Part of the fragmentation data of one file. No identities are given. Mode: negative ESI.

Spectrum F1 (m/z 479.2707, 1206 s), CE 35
175.0380; 151 / 187.0215; 121 / 301.2062; 395 / 303.1494; 110 / 303.2223; 304 / 403.2466; 142 / 411.2373; 999 / 412.2406; 190 / 419.2433; 600 / 420.2472; 126 / 432.9735; 146 / 444.0929; 163 / 461.2575; 764 / 462.2605; 123

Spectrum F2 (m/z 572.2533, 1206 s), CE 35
187.0065; 245 / 193.0348; 103 / 351.0563; 776 / 395.2179; 999 / 395.2430; 105 / 396.2211; 658 / 397.1510; 204 / 397.2240; 138 / 397.2588; 231 / 504.1943; 103 / 507.2588; 156 / 508.2622; 115 / 554.3037; 122 / 555.2802; 115

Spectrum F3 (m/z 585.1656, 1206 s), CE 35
187.0063; 847 / 301.0564; 45 / 396.9896; 237 / 397.9929; 46 / 409.0957; 155 / 409.2223; 56 / 497.1590; 70 / 501.2708; 45 / 505.0478; 999 / 506.0512; 272 / 517.2053; 153 / 527.2857; 81 / 549.1427; 237 / 565.2216; 153

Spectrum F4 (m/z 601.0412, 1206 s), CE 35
521.0068; 999 / 521.9059; 248

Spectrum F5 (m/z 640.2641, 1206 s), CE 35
187.0218; 999 / 188.0256; 60 / 397.0380; 58 / 463.3301; 81 / 464.3416; 510 / 465.2655; 68 / 465.3447; 78 / 532.0732; 70 / 533.0741; 151 / 558.1671; 197 / 559.1718; 72 / 560.1744; 280 / 563.2074; 43 / 622.3765; 51

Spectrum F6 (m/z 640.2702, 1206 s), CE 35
187.0279; 999 / 462.3338; 41 / 463.3352; 199 / 464.3471; 299 / 465.3527; 47 / 558.1746; 70 / 560.1818; 75 / 622.3850; 44

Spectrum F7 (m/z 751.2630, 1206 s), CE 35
541.2097; 999 / 542.2084; 160

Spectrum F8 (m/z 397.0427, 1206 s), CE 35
186.9717; 999

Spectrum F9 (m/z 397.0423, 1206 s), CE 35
186.9950; 999

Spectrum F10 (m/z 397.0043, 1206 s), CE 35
186.9314; 999

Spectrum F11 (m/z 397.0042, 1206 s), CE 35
186.9637; 999

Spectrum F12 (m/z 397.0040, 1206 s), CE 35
186.9582; 999

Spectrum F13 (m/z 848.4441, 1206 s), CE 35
539.2490; 999 / 540.2521; 158 / 541.2640; 71

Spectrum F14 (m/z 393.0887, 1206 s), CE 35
216.9982; 999 / 217.9724; 69 / 254.9257; 52 / 313.0682; 123

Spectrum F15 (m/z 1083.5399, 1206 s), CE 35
541.2172; 999 / 542.1637; 43

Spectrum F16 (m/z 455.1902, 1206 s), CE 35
177.0529; 142 / 193.0350; 72 / 261.1470; 301 / 277.1420; 63 / 279.1227; 79 / 279.1576; 999 / 280.1610; 94 / 319.1524; 113 / 321.1680; 132 / 361.1630; 111 / 387.1657; 304 / 395.1683; 565 / 396.1717; 73 / 437.1791; 275

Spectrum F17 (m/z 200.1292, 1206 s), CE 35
158.1233; 999 / 159.1183; 110

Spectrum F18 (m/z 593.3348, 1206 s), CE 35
549.3440; 999 / 550.3466; 240

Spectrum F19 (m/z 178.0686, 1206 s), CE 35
134.0143; 999

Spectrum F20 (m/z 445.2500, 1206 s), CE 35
175.0405; 212 / 175.0435; 42 / 187.0250; 52 / 193.0528; 73 / 269.2005; 999 / 269.2034; 196 / 270.2054; 199 / 366.0205; 62 / 427.2388; 51

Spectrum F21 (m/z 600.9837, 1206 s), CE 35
412.9677; 140 / 521.0252; 999 / 522.0277; 175

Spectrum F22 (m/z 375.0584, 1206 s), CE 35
115.0517; 120 / 162.0847; 110 / 177.1097; 220 / 187.0256; 999 / 188.0289; 61 / 231.1617; 190 / 247.1430; 175 / 266.9904; 67 / 267.0577; 191 / 286.0696; 57 / 294.1632; 182 / 295.1846; 165 / 332.1276; 104 / 357.2267; 61

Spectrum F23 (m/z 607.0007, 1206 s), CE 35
187.0061; 50 / 397.0025; 999 / 398.0053; 112

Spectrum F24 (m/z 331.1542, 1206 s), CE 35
96.9693; 283 / 124.0190; 45 / 177.1453; 73 / 187.0249; 77 / 243.1470; 274 / 251.1165; 56 / 270.0606; 68 / 287.1147; 44 / 289.1025; 58 / 301.1036; 999 / 302.1071; 85 / 313.1417; 174 / 316.1285; 320 / 331.1533; 462

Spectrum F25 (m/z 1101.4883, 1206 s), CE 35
457.1835; 115 / 501.2099; 42 / 531.2203; 634 / 532.2235; 97 / 539.2488; 999 / 540.2518; 159

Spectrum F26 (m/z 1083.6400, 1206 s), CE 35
541.2339; 999 / 542.1940; 50

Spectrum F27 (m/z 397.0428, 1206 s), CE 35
186.9851; 999

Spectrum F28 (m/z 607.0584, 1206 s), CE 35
187.0266; 46 / 397.0420; 999 / 398.0454; 126

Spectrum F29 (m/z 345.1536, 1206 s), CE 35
105.0306; 68 / 145.0293; 254 / 199.1178; 999 / 200.1214; 87 / 243.1119; 62 / 245.0549; 361 / 257.1288; 426 / 258.1323; 40 / 265.0982; 43 / 285.1262; 171 / 315.1393; 66 / 327.2133; 74

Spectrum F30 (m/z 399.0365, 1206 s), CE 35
187.0236; 999 / 188.0273; 425 / 189.0199; 511

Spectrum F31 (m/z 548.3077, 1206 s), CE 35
245.1657; 189 / 247.1813; 153 / 255.1868; 113 / 259.1812; 240 / 291.1710; 285 / 372.2750; 140 / 380.2702; 167 / 430.2804; 165 / 481.2433; 302 / 503.3383; 123 / 505.3540; 340 / 512.0302; 116 / 530.2964; 999 / 531.3008; 152

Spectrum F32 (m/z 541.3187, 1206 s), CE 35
335.2566; 139 / 423.2803; 62 / 449.2982; 226 / 474.2209; 44 / 481.2910; 274 / 482.2944; 54 / 493.2922; 163 / 511.3039; 855 / 512.3071; 195 / 523.3050; 999 / 524.3082; 205

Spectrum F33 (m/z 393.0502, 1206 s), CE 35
217.0170; 999 / 218.0205; 54 / 254.9811; 41 / 313.0923; 104

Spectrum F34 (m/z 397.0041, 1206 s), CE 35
186.9953; 999

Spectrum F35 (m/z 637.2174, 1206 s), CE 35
539.2491; 999 / 540.2522; 202 / 592.1600; 58

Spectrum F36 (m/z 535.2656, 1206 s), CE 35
187.0213; 181 / 193.0501; 112 / 243.1586; 211 / 301.2058; 128 / 327.1874; 93 / 329.2035; 337 / 341.2043; 172 / 359.2171; 114 / 455.0845; 138 / 456.0838; 120 / 490.1820; 144 / 500.1335; 999 / 517.2514; 177 / 517.3457; 80

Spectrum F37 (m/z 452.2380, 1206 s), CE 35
175.0435; 202 / 276.1886; 999 / 277.1923; 133 / 390.2307; 55

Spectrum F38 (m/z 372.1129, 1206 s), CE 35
292.1273; 999

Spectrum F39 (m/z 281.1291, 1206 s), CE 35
237.1342; 999 / 238.1377; 116

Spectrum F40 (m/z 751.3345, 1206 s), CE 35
541.3181; 999 / 542.3218; 208

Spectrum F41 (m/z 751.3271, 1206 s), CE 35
541.3106; 999 / 542.3143; 208

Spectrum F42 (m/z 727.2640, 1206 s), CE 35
273.8841; 42 / 319.1391; 86 / 385.1688; 241 / 447.1633; 85 / 464.0404; 60 / 539.2486; 999 / 540.2522; 190 / 551.2607; 181 / 583.1817; 59 / 583.9894; 40 / 597.2740; 48 / 619.2057; 45 / 692.1976; 104

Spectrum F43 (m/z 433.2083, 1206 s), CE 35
157.0139; 69 / 175.0245; 201 / 240.1686; 86 / 257.1757; 618 / 258.1791; 999 / 259.0972; 146 / 259.1791; 96 / 259.1923; 354 / 267.0720; 102 / 372.2106; 352 / 373.2133; 178 / 390.2217; 91 / 416.2006; 668 / 417.2051; 370

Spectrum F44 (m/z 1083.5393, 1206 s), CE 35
541.2504; 999

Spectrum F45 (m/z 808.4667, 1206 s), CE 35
456.2961; 53 / 509.1484; 76 / 528.2897; 60 / 529.1898; 531 / 541.2643; 61 / 550.1055; 53 / 550.8982; 51 / 586.3590; 564 / 587.3629; 117 / 595.1774; 53 / 762.4639; 999 / 763.4674; 291 / 763.9858; 67 / 783.2014; 93

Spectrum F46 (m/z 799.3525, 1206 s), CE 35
257.0791; 81 / 532.2237; 53 / 533.2325; 57 / 541.2645; 220 / 563.2460; 999 / 564.2494; 164

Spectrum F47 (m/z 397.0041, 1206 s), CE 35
186.9486; 999

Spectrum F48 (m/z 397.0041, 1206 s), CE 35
187.0293; 999

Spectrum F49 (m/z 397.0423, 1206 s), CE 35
186.9547; 999

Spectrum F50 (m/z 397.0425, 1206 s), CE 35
186.9620; 999

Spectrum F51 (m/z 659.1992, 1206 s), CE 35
539.2490; 999 / 540.2520; 198

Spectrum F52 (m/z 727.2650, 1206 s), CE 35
257.0796; 193 / 447.1637; 622 / 448.1660; 98 / 451.1224; 90 / 464.0410; 568 / 469.1414; 97 / 491.1206; 184 / 503.1921; 90 / 539.2496; 999 / 540.2539; 206 / 550.2111; 149 / 625.2854; 258 / 643.2971; 310 / 683.2367; 232

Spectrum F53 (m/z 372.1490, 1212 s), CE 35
292.1247; 999 / 292.9621; 41

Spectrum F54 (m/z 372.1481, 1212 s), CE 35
292.2280; 999

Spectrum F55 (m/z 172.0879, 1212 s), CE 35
155.9968; 999 / 157.0609; 695

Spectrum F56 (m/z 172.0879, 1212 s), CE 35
155.9575; 999 / 157.0367; 707

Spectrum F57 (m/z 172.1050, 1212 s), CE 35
155.9983; 999 / 156.9811; 599

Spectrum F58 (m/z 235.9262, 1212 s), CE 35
101.9406; 274 / 107.0497; 67 / 145.9303; 999 / 193.0867; 143 / 209.0129; 528

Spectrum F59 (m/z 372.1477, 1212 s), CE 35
292.1833; 999 / 293.1873; 66

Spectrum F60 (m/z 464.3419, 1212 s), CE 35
187.0208; 271 / 255.0170; 255 / 287.0636; 135 / 288.0674; 307 / 349.1255; 194 / 367.1893; 165 / 384.9927; 398 / 385.2012; 129 / 397.0363; 623 / 397.1841; 145 / 402.3351; 378 / 420.3471; 999 / 421.3503; 238 / 446.3281; 236
